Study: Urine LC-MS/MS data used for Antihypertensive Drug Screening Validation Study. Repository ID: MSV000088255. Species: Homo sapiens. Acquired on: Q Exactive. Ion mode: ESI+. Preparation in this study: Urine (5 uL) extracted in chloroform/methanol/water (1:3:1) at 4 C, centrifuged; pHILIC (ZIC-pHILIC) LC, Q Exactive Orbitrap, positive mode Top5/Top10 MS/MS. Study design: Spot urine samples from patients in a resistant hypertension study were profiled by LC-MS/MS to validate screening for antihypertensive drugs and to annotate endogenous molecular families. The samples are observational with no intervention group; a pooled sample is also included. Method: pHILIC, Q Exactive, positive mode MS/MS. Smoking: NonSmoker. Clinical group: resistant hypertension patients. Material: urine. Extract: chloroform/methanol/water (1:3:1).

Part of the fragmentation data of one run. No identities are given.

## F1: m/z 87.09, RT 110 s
mz: 70.0650; 70.0733; 87.0920
Abund: 100; 17; 54

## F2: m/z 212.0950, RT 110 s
mz: 53.0023; 58.0653; 59.0491; 70.0650; 72.0807; 88.0756; 90.0915; 123.0111; 125.1065; 141.0212; 168.0687; 171.1116; 195.1233; 212.0961
Abund: 2; 16; 3; 2; 11; 5; 9; 12; 1; 2; 4; 1; 1; 100

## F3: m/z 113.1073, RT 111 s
mz: 53.0390; 56.0498; 58.0656; 68.0497; 70.0650; 72.0811; 79.0546; 81.0572; 95.0602; 96.0808; 113.1069
Abund: 5; 3; 6; 2; 100; 3; 2; 3; 12; 50; 25

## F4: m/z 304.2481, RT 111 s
mz: 53.0023; 55.0544; 69.0701; 111.1165; 199.1690
Abund: 7; 13; 79; 100; 14

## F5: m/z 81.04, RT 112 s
mz: 52.9329; 53.9978; 54.0343; 75.0265
Abund: 2; 26; 100; 3

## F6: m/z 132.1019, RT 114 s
mz: 52.9369; 55.0543; 70.0651; 72.0806; 88.0754; 90.9285; 114.0913; 132.1027
Abund: 3; 3; 54; 23; 100; 3; 22; 23

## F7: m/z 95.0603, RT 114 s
mz: 53.9978; 54.0344; 67.0290; 68.0497; 95.0602
Abund: 100; 61; 2; 4; 30

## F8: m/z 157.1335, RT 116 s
mz: 58.0652; 70.0650; 72.0805; 88.0754; 96.0810; 113.1070; 114.0915; 157.1339
Abund: 7; 58; 16; 4; 21; 100; 25; 7

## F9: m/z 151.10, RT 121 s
mz: 64.8818; 64.9276; 89.0597; 127.9960; 132.0279
Abund: 5; 47; 11; 100; 5

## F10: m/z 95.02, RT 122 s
mz: 53.9978; 54.0343; 68.0497
Abund: 100; 68; 3

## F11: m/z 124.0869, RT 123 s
mz: 80.0492; 83.0601; 96.0444; 124.0868
Abund: 5; 11; 13; 100

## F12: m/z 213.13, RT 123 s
mz: 58.0651; 69.9383; 72.0811; 73.0840; 123.0109; 126.8513; 128.9544; 141.0943; 168.0679
Abund: 14; 4; 3; 5; 15; 3; 4; 3; 100

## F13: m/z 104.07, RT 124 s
mz: 58.0653; 60.0812; 62.9820; 104.0713
Abund: 100; 95; 19; 14

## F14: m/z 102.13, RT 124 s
mz: 57.0452; 58.0651; 61.0398; 74.0965; 102.1272
Abund: 5; 24; 59; 27; 100

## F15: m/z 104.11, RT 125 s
mz: 52.0517; 58.0653; 60.0810; 62.9820; 104.1065
Abund: 3; 46; 24; 9; 100

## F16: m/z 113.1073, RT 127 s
mz: 53.0390; 56.0498; 58.0652; 70.0650; 72.0811; 79.0539; 81.0572; 95.0601; 96.0809; 113.1069
Abund: 3; 3; 9; 100; 5; 2; 3; 14; 49; 28

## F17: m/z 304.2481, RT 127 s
mz: 53.0027; 55.0543; 69.0700; 111.1164; 199.1689
Abund: 5; 10; 71; 100; 9

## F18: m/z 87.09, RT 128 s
mz: 52.2292; 70.0649; 87.0920
Abund: 10; 100; 34

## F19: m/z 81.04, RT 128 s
mz: 53.9978; 54.0343
Abund: 42; 100

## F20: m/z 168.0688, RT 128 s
mz: 53.0023; 58.0653; 59.0494; 71.9038; 82.9109; 86.0961; 89.0596; 90.0532; 95.0601; 123.0110; 138.1249; 141.0212; 168.0681
Abund: 2; 19; 4; 1; 1; 2; 5; 1; 7; 23; 1; 2; 100

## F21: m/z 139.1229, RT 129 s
mz: 53.9590; 70.0650; 79.0539; 94.0650; 97.0757; 98.0961; 109.0764; 110.0839; 111.0554; 111.0918; 139.1231
Abund: 2; 16; 2; 2; 9; 10; 4; 2; 4; 20; 100

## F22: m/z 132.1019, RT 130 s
mz: 55.8961; 68.0178; 70.0651; 72.0805; 80.0437; 86.0597; 88.0755; 108.9253; 112.1164; 114.0912; 132.1013
Abund: 3; 3; 51; 18; 3; 4; 100; 3; 3; 20; 15

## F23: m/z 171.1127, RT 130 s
mz: 55.0543; 57.0575; 72.0446; 84.0811; 89.0708; 108.0806; 112.0759; 114.0912; 125.1077; 154.0868; 171.1134
Abund: 9; 13; 22; 8; 13; 8; 3; 2; 100; 3; 73

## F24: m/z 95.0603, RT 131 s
mz: 53.9978; 54.0343; 68.0497; 95.0600
Abund: 100; 70; 3; 31

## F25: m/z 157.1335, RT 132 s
mz: 55.0543; 56.0498; 58.0656; 70.0652; 70.9965; 72.0805; 96.0810; 97.0758; 101.1206; 113.1070; 114.0913; 157.1338
Abund: 3; 3; 3; 58; 3; 13; 20; 5; 3; 100; 26; 7

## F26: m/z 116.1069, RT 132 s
mz: 55.0543; 56.0578; 59.9906; 70.0651; 72.0806; 72.8758; 73.0775; 73.0840; 98.0961; 116.1068
Abund: 7; 6; 7; 53; 100; 3; 3; 20; 30; 7

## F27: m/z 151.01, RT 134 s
mz: 64.9275; 89.0596; 123.9637; 127.9958; 151.0115
Abund: 56; 23; 8; 100; 31

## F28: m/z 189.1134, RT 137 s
mz: 54.9429; 62.9820; 66.0341; 66.9338; 107.0605; 123.9637; 148.0871; 179.0523; 189.1127
Abund: 4; 26; 40; 4; 100; 7; 31; 6; 73

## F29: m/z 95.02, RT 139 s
mz: 53.9979; 54.0340; 67.0290; 68.0492
Abund: 100; 69; 2; 3

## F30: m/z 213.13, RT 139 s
mz: 53.0024; 58.0652; 59.0494; 59.0688; 63.9943; 72.0811; 73.0840; 123.0109; 168.0698
Abund: 3; 14; 3; 5; 2; 5; 4; 16; 100

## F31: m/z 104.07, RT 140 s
mz: 58.0652; 60.0810; 62.9820; 104.0712
Abund: 100; 51; 24; 12

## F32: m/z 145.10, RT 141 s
mz: 62.9294; 103.9554; 121.9656
Abund: 100; 7; 99

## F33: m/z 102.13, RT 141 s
mz: 57.0452; 58.0656; 61.0398; 74.0965; 102.1281
Abund: 7; 11; 38; 19; 100

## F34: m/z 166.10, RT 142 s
mz: 73.0644; 83.0600; 110.0609; 124.0867; 166.0973
Abund: 14; 15; 5; 100; 24

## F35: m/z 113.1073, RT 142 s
mz: 53.0390; 56.0498; 58.0656; 70.0650; 72.0805; 79.0546; 81.0572; 95.0602; 96.0640; 96.0809; 113.1070
Abund: 5; 2; 7; 100; 3; 2; 3; 14; 7; 47; 30

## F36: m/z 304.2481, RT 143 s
mz: 53.0023; 55.0544; 69.0700; 83.0851; 111.1164; 199.1689
Abund: 7; 15; 83; 2; 100; 12

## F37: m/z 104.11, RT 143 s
mz: 58.0657; 60.0811; 62.9819; 86.0597; 104.1073
Abund: 40; 40; 8; 6; 100

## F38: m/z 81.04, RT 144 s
mz: 53.9978; 54.0344
Abund: 42; 100

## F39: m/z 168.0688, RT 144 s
mz: 53.0023; 58.0653; 59.0494; 86.0961; 89.0596; 92.0514; 95.0601; 123.0107; 138.0679; 141.0211; 150.0550; 151.0977; 168.0681
Abund: 2; 16; 4; 1; 7; 1; 6; 19; 1; 2; 1; 2; 100

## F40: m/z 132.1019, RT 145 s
mz: 55.0547; 70.0650; 72.0805; 72.9999; 88.0755; 114.0912; 132.1012
Abund: 3; 40; 27; 3; 100; 26; 23
